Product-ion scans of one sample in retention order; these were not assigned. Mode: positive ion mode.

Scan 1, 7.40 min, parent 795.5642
133.090 <58>
795.564 <10000>

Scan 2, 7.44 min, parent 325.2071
167.067 <246>
179.007 <222>
197.019 <175>
205.024 <108>
207.022 <162>
207.060 <116>
215.030 <170>
221.079 <270>
248.053 <132>
249.050 <168>
251.090 <149>
269.143 <1006>
270.143 <162>
322.130 <121>
325.208 <10000>

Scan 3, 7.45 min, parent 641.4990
71.088 <637>
85.103 <1737>
87.046 <475>
89.062 <6104>
99.119 <532>
113.136 <674>
117.093 <825>
127.151 <589>
131.075 <466>
133.090 <10000>
134.094 <784>
175.100 <450>
177.117 <4246>
178.122 <412>
183.217 <1458>
221.145 <828>
227.244 <442>
271.270 <481>
315.299 <404>
325.207 <8164>
326.212 <1412>
337.114 <6060>
338.117 <1122>
340.230 <402>
428.283 <1158>
428.785 <543>
459.295 <425>
607.366 <476>

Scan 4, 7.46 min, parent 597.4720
71.088 <617>
85.103 <1318>
87.047 <431>
89.062 <7549>
99.119 <546>
113.136 <804>
117.095 <691>
127.150 <660>
133.089 <10000>
134.093 <726>
177.117 <3828>
183.216 <1318>
221.145 <525>
227.244 <410>
318.214 <587>
384.257 <1703>
384.761 <949>
415.266 <514>

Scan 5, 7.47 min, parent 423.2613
134.988 <978>
152.999 <4514>
162.984 <3469>
180.995 <10000>
181.998 <438>
199.006 <1688>
237.058 <436>

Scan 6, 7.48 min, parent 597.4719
71.088 <913>
85.103 <1814>
89.062 <6528>
99.119 <452>
113.135 <601>
117.093 <691>
127.151 <784>
133.089 <10000>
134.094 <621>
177.117 <3425>
183.216 <1232>
221.144 <720>
271.272 <411>
318.214 <448>
362.244 <502>
384.256 <2649>
384.759 <762>
415.266 <455>
563.340 <509>

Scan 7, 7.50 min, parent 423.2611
134.988 <944>
152.999 <4519>
162.984 <3267>
180.995 <10000>
181.998 <421>
199.006 <1818>
237.059 <405>

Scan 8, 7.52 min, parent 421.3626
89.062 <1217>
133.090 <878>
134.988 <920>
152.999 <4622>
162.983 <3767>
180.995 <10000>
199.006 <1793>

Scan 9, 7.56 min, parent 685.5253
71.089 <584>
85.104 <1340>
87.045 <427>
89.062 <6167>
107.075 <457>
117.097 <618>
131.075 <453>
133.089 <10000>
134.092 <1659>
141.170 <562>
175.101 <491>
177.116 <5029>
183.213 <1820>
184.217 <431>
221.140 <749>
227.134 <442>
271.272 <682>
315.299 <936>
355.290 <2644>
369.272 <626>
445.248 <558>
503.322 <453>
619.451 <757>
620.460 <404>
636.423 <1150>
637.422 <487>
651.386 <847>
652.392 <565>
682.457 <1371>
683.448 <839>

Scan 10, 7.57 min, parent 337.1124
133.069 <480>
145.019 <412>
161.068 <1064>
163.032 <913>
179.009 <412>
181.044 <673>
183.083 <939>
189.048 <595>
207.058 <1367>
225.071 <715>
227.108 <788>
233.076 <1158>
249.126 <449>
251.087 <3586>
252.176 <527>
277.107 <1033>
318.212 <793>
318.716 <538>
337.113 <10000>

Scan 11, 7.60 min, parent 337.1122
105.035 <652>
207.062 <669>
215.031 <463>
337.113 <10000>

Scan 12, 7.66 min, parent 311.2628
105.036 <3467>
149.063 <10000>
311.259 <2932>

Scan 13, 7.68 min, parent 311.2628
95.052 <461>
95.087 <466>
105.036 <5015>
149.013 <475>
149.063 <10000>
215.028 <408>
311.262 <2891>

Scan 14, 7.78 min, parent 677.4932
337.111 <2372>
338.115 <449>
365.143 <5254>
366.147 <919>
677.494 <10000>

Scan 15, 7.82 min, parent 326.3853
184.209 <240>
186.226 <2437>
187.229 <156>
326.385 <10000>

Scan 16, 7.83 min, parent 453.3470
95.090 <487>
109.102 <451>
119.088 <471>
133.090 <466>
135.116 <640>
140.071 <466>
149.061 <702>
163.118 <804>
175.115 <517>
189.167 <451>
205.164 <2239>
206.165 <487>
215.146 <1091>
229.164 <2556>
230.164 <722>
233.158 <2737>
234.162 <922>
247.176 <1096>
395.214 <615>
435.333 <2382>
436.342 <415>
451.276 <10000>
451.350 <471>
453.346 <4175>

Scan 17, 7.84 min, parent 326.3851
184.211 <239>
186.226 <2335>
187.228 <272>
326.385 <10000>

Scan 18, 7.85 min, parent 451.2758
107.088 <349>
121.106 <376>
133.088 <820>
163.116 <372>
163.153 <424>
187.153 <439>
205.162 <1604>
215.032 <392>
215.145 <337>
229.164 <1267>
231.175 <321>
233.160 <1204>
247.179 <333>
337.117 <305>
383.336 <471>
395.214 <1038>
396.215 <412>
425.348 <523>
435.336 <1093>
448.317 <436>
451.275 <10000>

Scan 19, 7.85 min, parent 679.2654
337.111 <4775>
338.115 <1010>
365.143 <10000>
366.147 <2407>
677.494 <4287>

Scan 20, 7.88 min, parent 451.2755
109.103 <549>
123.119 <905>
133.089 <1242>
149.062 <762>
197.232 <605>
215.027 <643>
383.341 <662>
384.344 <656>
395.208 <1011>
425.350 <861>
435.327 <562>
449.293 <555>
451.277 <10000>

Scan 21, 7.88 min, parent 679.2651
337.111 <4231>
338.114 <854>
365.143 <10000>
366.147 <1969>
677.493 <5010>

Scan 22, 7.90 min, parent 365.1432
105.035 <629>
109.103 <316>
163.085 <402>
243.105 <860>
363.222 <410>
365.143 <10000>

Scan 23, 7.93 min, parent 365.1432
105.036 <440>
243.101 <471>
365.142 <10000>

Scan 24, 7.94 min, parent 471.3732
95.088 <530>
97.103 <293>
109.105 <279>
123.120 <304>
135.120 <436>
189.117 <388>
437.345 <1058>
438.346 <283>
455.356 <293>
469.369 <405>
471.373 <10000>

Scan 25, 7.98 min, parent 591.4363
411.370 <10000>
412.372 <2908>
413.375 <492>
429.380 <516>
589.439 <3242>

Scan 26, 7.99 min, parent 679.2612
337.111 <4890>
338.116 <927>
365.142 <10000>
366.146 <2147>
677.493 <8052>

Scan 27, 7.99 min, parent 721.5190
149.061 <72>
337.110 <177>
407.065 <73>
409.271 <69>
411.367 <123>
718.504 <84>
719.440 <132>
719.470 <148>
719.504 <162>
721.520 <10000>

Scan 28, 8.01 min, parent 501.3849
149.063 <126>
499.375 <136>
501.385 <10000>

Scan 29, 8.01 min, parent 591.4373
411.370 <10000>
412.373 <3018>
413.376 <459>
589.439 <3479>

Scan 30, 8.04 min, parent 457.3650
135.120 <483>
175.151 <700>
215.149 <528>
421.355 <3513>
422.357 <1080>
437.349 <1184>
438.354 <496>
439.363 <1409>
455.360 <10000>
457.359 <8965>

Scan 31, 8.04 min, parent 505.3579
97.067 <166>
137.097 <162>
337.176 <157>
377.208 <172>
501.390 <178>
502.386 <1711>
503.342 <239>
503.392 <366>
505.360 <10000>

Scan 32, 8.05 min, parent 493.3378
133.089 <571>
283.183 <360>
383.136 <316>
439.200 <1321>
449.331 <295>
450.313 <298>
491.334 <826>
493.340 <10000>

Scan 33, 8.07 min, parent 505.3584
101.063 <317>
501.391 <366>
502.389 <6216>
503.396 <2289>
505.359 <10000>

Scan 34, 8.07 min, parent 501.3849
498.297 <67>
499.347 <62>
499.381 <74>
501.385 <10000>

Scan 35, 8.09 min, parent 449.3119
89.057 <512>
389.348 <489>
447.318 <508>
449.310 <10000>

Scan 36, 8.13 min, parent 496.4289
85.102 <4531>
89.062 <4595>
133.091 <5283>
283.184 <2406>
337.110 <2468>
429.348 <2905>
441.223 <4719>
493.338 <8501>
494.334 <3250>
494.576 <10000>

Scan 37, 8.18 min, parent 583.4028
117.094 <326>
215.150 <168>
262.999 <288>
267.165 <286>
337.112 <193>
389.253 <177>
580.401 <317>
581.396 <268>
583.404 <10000>

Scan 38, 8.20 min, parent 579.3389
152.998 <594>
162.982 <612>
180.993 <4287>
199.004 <863>
216.993 <775>
219.009 <641>
235.004 <3335>
237.056 <1079>
244.989 <2170>
263.000 <10000>
264.004 <1188>
281.009 <509>
291.070 <439>
319.063 <1388>
375.127 <528>
393.139 <496>
449.201 <901>
576.424 <449>

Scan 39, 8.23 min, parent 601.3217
177.031 <262>
179.071 <1143>
259.039 <1281>
315.103 <3391>
316.105 <374>
443.191 <281>
445.202 <147>
471.183 <951>
472.189 <177>
499.252 <941>
500.252 <269>
501.264 <358>
527.246 <1562>
528.253 <442>
545.257 <1525>
546.263 <455>
601.322 <10000>

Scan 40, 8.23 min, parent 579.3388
152.999 <781>
162.982 <570>
180.993 <4446>
199.004 <1002>
216.993 <622>
219.010 <824>
235.004 <3159>
237.057 <844>
244.989 <1692>
263.000 <10000>
264.003 <934>
319.063 <1410>
375.127 <560>
393.139 <527>
449.201 <710>

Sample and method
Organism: Homo sapiens
Mass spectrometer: maXis
Study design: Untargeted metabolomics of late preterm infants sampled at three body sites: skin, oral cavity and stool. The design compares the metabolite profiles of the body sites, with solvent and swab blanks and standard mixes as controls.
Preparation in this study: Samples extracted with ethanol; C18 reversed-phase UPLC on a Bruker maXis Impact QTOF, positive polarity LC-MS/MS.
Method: C18 RP-UPLC maXis Impact positive mode
Clinical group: healthy late preterm infant
Material: oral cavity swab
